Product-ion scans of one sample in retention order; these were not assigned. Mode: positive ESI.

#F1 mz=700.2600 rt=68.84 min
strong (>30%): 225.0445 149.0459 221.0860 239.0969 299.0642 227.0407 167.0567
medium (5-30%): 226.0447 301.0618 281.0533 241.0929 300.0639 222.0869 223.0822 240.0980 151.0423 295.1051 150.0447 283.0510 282.0527 105.0014
weak (<5%): 207.0335

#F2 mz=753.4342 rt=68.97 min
strong (>30%): 379.4122 736.4406 361.4368
medium (5-30%): 735.5851 340.0165 612.5712
weak (<5%): 480.4865 726.1140

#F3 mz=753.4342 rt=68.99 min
strong (>30%): 379.3765
medium (5-30%): 736.5922 735.9614 340.0620 735.1262 612.6251
weak (<5%): 693.6764

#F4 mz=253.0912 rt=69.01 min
strong (>30%): 235.1716 192.9890 195.0642 211.1258 59.0859
medium (5-30%): 177.0528 175.0628 197.1245 151.0357 217.2512 221.1452 225.1540 207.2017 235.9954 147.1066 123.1652 193.8800 119.1430
weak (<5%): 169.0020 171.1994

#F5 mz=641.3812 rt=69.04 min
strong (>30%): 623.6799 194.9296 606.6172 624.6354
medium (5-30%): 452.4056 283.2783 622.7425 479.5405 581.4695 451.4337 264.1940 466.5477 583.5034 311.2838 342.3685 585.4194 339.9583 200.0427 341.3331 455.3507 424.5060 609.6768

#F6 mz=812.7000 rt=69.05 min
strong (>30%): 794.7618 184.0631
medium (5-30%): 632.7675 753.6527 795.7380 777.7921 627.7019
weak (<5%): 770.5682 783.5115 650.7321 523.3141

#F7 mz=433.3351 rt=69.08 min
strong (>30%): 289.0939 275.0963 141.0591 127.1413 320.9536 85.1011 415.3465
medium (5-30%): 148.9770 377.1858 307.0883 293.1922 322.9048 416.2523 209.0152 424.6608
weak (<5%): 322.0613 375.3510

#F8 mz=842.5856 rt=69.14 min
strong (>30%): 787.4119 824.9672 184.0874 823.9309 795.6573 779.3949 657.7356 765.6517
medium (5-30%): 807.1826 195.0556 806.1556 755.1125 826.0046 784.6240 691.9480 573.7059 783.6963 770.7028 796.4454 636.4734 810.5100 550.4697

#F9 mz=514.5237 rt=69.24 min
strong (>30%): 496.5701 497.3919 456.2725
medium (5-30%): 495.8952 385.3069 469.3315 428.3968 478.3542 393.4730 311.2474 398.1147 341.3355 321.2823 165.0617 167.1342 441.4194 479.2661 445.5175 438.3015 433.4423 499.2812 285.1635

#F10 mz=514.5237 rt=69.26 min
strong (>30%): 497.4869 496.4342
medium (5-30%): 454.4211 506.0837 427.3436 479.0773 458.2836 486.3731 457.4043 498.3874 327.1318 406.6975 469.3541 465.3590 333.2632 163.1586 441.4614 223.2376 456.3523 271.1402 419.3777 505.4303

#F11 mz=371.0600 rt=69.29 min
strong (>30%): 195.0376
medium (5-30%): 329.0096 116.9689 310.9991 371.0570 268.9518
weak (<5%): 353.0466

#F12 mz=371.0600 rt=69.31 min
strong (>30%): 328.9795
medium (5-30%): 195.0161 353.0537 294.9588 310.9402 371.0635 259.1605 355.0381

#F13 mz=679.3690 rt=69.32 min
strong (>30%): 661.5311 662.5165
medium (5-30%): 660.6789 341.3432 643.8864 631.9569 619.1218 647.7421 550.6165 393.2473 490.1504 439.5138 567.4791 367.2066 621.8484 637.6500 603.5216 381.2643 422.5180 545.2126 510.5073 623.5197

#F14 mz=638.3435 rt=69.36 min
strong (>30%): 582.3064
medium (5-30%): 581.3013 621.4722 620.8275 583.2993
weak (<5%): 526.1829

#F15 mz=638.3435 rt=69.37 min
strong (>30%): 582.2704
medium (5-30%): 621.3681 581.2645 583.2687 620.5939

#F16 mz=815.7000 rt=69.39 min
strong (>30%): 184.0009
medium (5-30%): 797.6543 185.0232 780.6544 195.0107 186.0058 798.6759

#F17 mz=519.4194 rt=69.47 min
strong (>30%): 501.4703
medium (5-30%): 502.3708 469.5216 483.6778 503.2944 409.4358 431.4290
weak (<5%): 459.4984 295.2897 177.1676

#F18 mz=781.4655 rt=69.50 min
strong (>30%): 407.5008 746.7153 763.7263 764.5570 389.4076
medium (5-30%): 522.6317 536.7476 722.6490 762.7007 587.6479 640.6710 738.7456 745.7325 510.5363 340.0959 628.6752 515.3545 725.6520 452.5096 494.5986 195.0443 466.4927

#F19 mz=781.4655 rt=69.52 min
strong (>30%): 746.7384 764.7236 389.4494 763.8354 340.1349 640.7394
medium (5-30%): 628.6174 762.7820 521.8705 507.6617 721.7056 722.6116 745.9921 353.4195 587.4937 536.7794 510.5234 497.2407 452.4864 723.8787 661.1790 494.6741

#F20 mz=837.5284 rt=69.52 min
strong (>30%): 184.0746 653.6086 654.6132 777.6021
medium (5-30%): 146.9827 778.6077 652.6039 185.0780

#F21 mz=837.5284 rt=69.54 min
strong (>30%): 777.6295 778.6187
medium (5-30%): 463.5456 653.7234 776.7238 820.0354
weak (<5%): 445.4219 643.3538

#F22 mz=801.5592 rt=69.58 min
strong (>30%): 219.1388
medium (5-30%): 784.6696 783.8007 184.0125 203.1880 728.5837 782.6631
weak (<5%): 560.3192

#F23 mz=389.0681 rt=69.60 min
strong (>30%): 109.1021 123.1182 130.0872 292.0459 276.0201 293.3657 200.1265 285.2760

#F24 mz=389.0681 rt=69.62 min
strong (>30%): 371.0853 372.2277
medium (5-30%): 333.1006 342.1579 195.1512 277.1987 187.1350 361.4348
weak (<5%): 317.2634 267.1890 330.2552 288.0271

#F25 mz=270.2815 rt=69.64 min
strong (>30%): 158.1262
medium (5-30%): 252.1782 253.2439 210.1527 228.0768 159.1672
weak (<5%): 229.1642

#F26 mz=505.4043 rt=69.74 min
strong (>30%): 487.5498 488.4061
medium (5-30%): 469.4641 477.3157 179.0362 489.2213 235.1722 447.4561 381.6967 450.1123 417.4624 127.0698 449.3933 401.3947 431.3434 253.0280 379.1496
weak (<5%): 151.1007 297.1193 460.4753 159.1633 245.2813

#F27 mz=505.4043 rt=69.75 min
strong (>30%): 487.5120 488.2950
medium (5-30%): 433.4746 393.4201 251.2054 283.1647 459.5027 415.4041 305.3537 127.0848 235.2631 447.6727 449.4709 311.3699 284.1869 463.2203 167.2120 374.2891
weak (<5%): 387.3377 214.1411 156.9992 391.4263

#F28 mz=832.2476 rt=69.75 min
strong (>30%): 355.0727 299.0642 221.0861 149.0460 359.0310
medium (5-30%): 239.0968 281.0534 285.0121 415.0401 225.0446 167.0568 341.0207 344.9791 400.9875 418.9983 429.0919
weak (<5%): 184.0747

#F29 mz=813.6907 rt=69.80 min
strong (>30%): 183.9697
medium (5-30%): 796.7583 184.9899

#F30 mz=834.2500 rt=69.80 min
strong (>30%): 355.0721 299.0636 357.0703 149.0458 221.0859 356.0731 239.0967 225.0443 359.0307 281.0530 285.0118 301.0616
medium (5-30%): 184.0745 167.0566 300.0645 417.0381 361.0285 415.0394 416.0405 360.0320 283.0503 223.0820

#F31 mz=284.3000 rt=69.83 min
strong (>30%): 267.2842 249.2500
medium (5-30%): 158.1503 266.3065 247.2911 248.2953 222.9674 224.2340
weak (<5%): 170.1851 172.1840

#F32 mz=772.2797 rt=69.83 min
strong (>30%): 184.0748 221.0861 225.0446 239.0969 149.0461 299.0641 295.1057
medium (5-30%): 281.0533 167.0568 369.1252 355.0725 313.1158

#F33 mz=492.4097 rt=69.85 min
strong (>30%): 95.0863 97.1024 137.1318 440.7472 121.0893 127.9558 134.9063 441.4404 125.9987 124.9485 114.1042

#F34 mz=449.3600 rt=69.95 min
strong (>30%): 291.1067 141.0822 290.1624 142.0459 309.2258 431.2784 85.0951 308.2776
medium (5-30%): 289.2812 432.3085 389.2792 143.1314 307.2813 149.0947 441.1479 407.4654 195.1076 361.4344 287.7126 387.4169
weak (<5%): 391.1229 232.9875

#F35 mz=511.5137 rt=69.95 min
strong (>30%): 97.1019 223.0535 452.9826 111.1175 455.1349 224.0562 109.1019 493.4987 174.8119 164.9715 225.0620 476.6630 95.0850 138.1793 177.1547 123.1180 199.1358 103.9784 189.8191 300.7427 388.9743
medium (5-30%): 388.9990

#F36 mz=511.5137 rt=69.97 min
strong (>30%): 493.4978
medium (5-30%): 494.5157 439.4287 455.1010
weak (<5%): 451.4139 453.0883

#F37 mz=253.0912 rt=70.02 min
strong (>30%): 210.9740 235.1559 193.1082 195.0735 177.0671
medium (5-30%): 217.2119 197.1464 236.0833 168.9429 194.0735 179.1248 174.9700 209.1416 151.0201 225.2362 127.1007

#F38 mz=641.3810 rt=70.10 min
strong (>30%): 195.0598 623.7576
medium (5-30%): 389.2618 624.5684 536.6163 583.5117 283.3376 585.3797 622.7739 424.4864 581.4935 508.4439 613.2778 542.8212 567.3669 630.2992 591.0109 595.2257 564.5576 579.9832
weak (<5%): 599.5790 639.8005

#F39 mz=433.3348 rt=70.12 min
strong (>30%): 275.1254 289.1324 320.9435 141.1114 127.0566 322.9301
medium (5-30%): 415.4718 307.2155 293.1882 149.0053 377.1789 321.9336 416.3109 209.0674
weak (<5%): 210.9719

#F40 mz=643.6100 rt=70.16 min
strong (>30%): 608.6719 625.6752 626.5084 341.3333 342.3448 585.5359
medium (5-30%): 607.7963 624.9663 584.5907 627.4573 387.4719 309.3250 398.4761 555.6203 543.5457 538.4886 279.3345 583.8380 195.1190 513.3273 587.6660 496.4132

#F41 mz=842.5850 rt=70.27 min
strong (>30%): 184.0035 795.7828 824.9681 823.9891 765.5945
medium (5-30%): 826.0865 783.6292 701.6968 782.7054 794.5706 779.9594 778.8290 787.4299 800.3329 571.5645 535.7181 383.2782 195.0517 353.3470 477.5266 715.8618 513.5195

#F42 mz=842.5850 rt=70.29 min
strong (>30%): 184.0796 795.6718 824.6996 823.7737
medium (5-30%): 825.7855 807.5192 765.4766 701.6445 787.4080 814.1771 783.4740 729.8289 354.3319 782.4177 433.0349 766.8373 727.6321 779.6510 578.4716 400.4458 569.7407 805.8582

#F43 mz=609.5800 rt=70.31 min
strong (>30%): 355.0839
medium (5-30%): 592.5419 591.5773 267.2200 577.2497
weak (<5%): 593.2839 553.4527

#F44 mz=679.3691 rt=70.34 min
strong (>30%): 662.6047 661.5515
medium (5-30%): 619.6090 660.7321 567.7975 578.1451 621.4409 493.3883 623.5110 465.4730 468.9018 633.7125 672.0398 607.6132 581.7042 436.4117 589.7208 269.1861 477.4405 644.3528 466.5621 565.5218

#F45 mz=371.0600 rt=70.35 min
strong (>30%): 329.0275
medium (5-30%): 194.9940 353.0745 294.9852 310.9771 355.0705 259.1976

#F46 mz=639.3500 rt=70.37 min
strong (>30%): 583.2525
medium (5-30%): 527.1881 582.2485 283.2649 311.2966 621.6406 620.6409 526.1890 394.0908 270.2809 331.1323
weak (<5%): 395.0922 387.1930 195.0370 433.1599

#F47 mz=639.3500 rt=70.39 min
strong (>30%): 583.2990 622.4758 621.6564
medium (5-30%): 582.3214 620.7493 433.2495 387.2555 283.2522 311.2011
weak (<5%): 527.2516 581.6015 584.2972

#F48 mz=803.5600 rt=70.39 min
strong (>30%): 184.0745
medium (5-30%): 185.0780 121.0293
weak (<5%): 125.0010

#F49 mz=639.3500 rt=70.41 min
strong (>30%): 583.2576 621.7900 622.4935 582.1235
medium (5-30%): 620.6755 433.1803 387.3365
weak (<5%): 527.2773 584.1586 283.2844 603.6158

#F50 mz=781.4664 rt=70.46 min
strong (>30%): 407.4271 389.4335
medium (5-30%): 340.0251 764.4609 763.8131
weak (<5%): 763.0376

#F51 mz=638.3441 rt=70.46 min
strong (>30%): 582.2504
medium (5-30%): 526.1873 581.2461 525.1826 393.0877 394.0921

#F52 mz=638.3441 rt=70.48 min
strong (>30%): 582.2601
medium (5-30%): 621.1988 581.3032
weak (<5%): 583.1962

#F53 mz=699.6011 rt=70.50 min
strong (>30%): 429.2976 681.5276 357.2699
medium (5-30%): 375.2592 269.2347

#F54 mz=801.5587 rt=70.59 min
strong (>30%): 219.1373 784.3949
medium (5-30%): 184.0034 728.3456 783.1184 203.1720
weak (<5%): 560.3715

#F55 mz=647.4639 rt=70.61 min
strong (>30%): 441.3007 591.4149
medium (5-30%): 442.2964 385.1956 592.4222 347.1534 629.6489

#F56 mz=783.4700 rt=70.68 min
strong (>30%): 409.5052 408.4278 389.4018 766.5310 765.8567 723.5161 184.0326 724.6761
medium (5-30%): 765.0616 342.0245 523.6781 340.0809 538.5900 524.5615 589.6433 642.6940 510.5956 185.0164 565.2734 727.6720 341.0340 496.1902

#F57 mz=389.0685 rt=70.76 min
strong (>30%): 312.0897 95.0865 109.1022 268.3001 153.0047 116.9688 180.9437 310.8733 192.8280 168.9835 123.0812 137.1287

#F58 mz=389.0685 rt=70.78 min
strong (>30%): 371.2355
medium (5-30%): 372.2798 329.2374 344.1909 347.2040 195.2068 247.1424 357.1900 348.1562
weak (<5%): 189.1214 330.3567 343.2729

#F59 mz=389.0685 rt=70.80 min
strong (>30%): 371.1208 372.2764
medium (5-30%): 319.3578 331.2320 361.2167 277.2317 191.2232

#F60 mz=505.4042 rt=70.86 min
strong (>30%): 108.0452 397.3962 109.1021 199.1736 93.0133 182.1705

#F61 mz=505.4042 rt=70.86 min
strong (>30%): 487.5024 488.3920
medium (5-30%): 469.2917 235.2233 207.1403 449.4456 337.3673 253.0128 377.4378
weak (<5%): 393.3773 446.7786 304.0913 281.3065 460.4257

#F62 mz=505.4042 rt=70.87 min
strong (>30%): 488.5246
medium (5-30%): 449.3218 283.2507 403.4676 445.5348 311.2672 281.0570 379.2630 433.3477 111.1266 125.0449 429.2270 351.4203 317.2144 471.2895 263.2625 469.4724 209.2576 339.2771 427.1928 309.2505 253.1404

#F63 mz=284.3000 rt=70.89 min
strong (>30%): 267.2495 284.3030 249.2538 266.2036
medium (5-30%): 248.3125 158.1872 172.1868 247.2935

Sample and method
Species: Mus musculus
MS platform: LTQ Orbitrap Velos
Preparation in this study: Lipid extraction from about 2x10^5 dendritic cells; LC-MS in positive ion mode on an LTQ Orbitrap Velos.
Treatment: West Nile virus wild type (WNV-NY)
Material: dendritic cells
Time: 8 h
Method: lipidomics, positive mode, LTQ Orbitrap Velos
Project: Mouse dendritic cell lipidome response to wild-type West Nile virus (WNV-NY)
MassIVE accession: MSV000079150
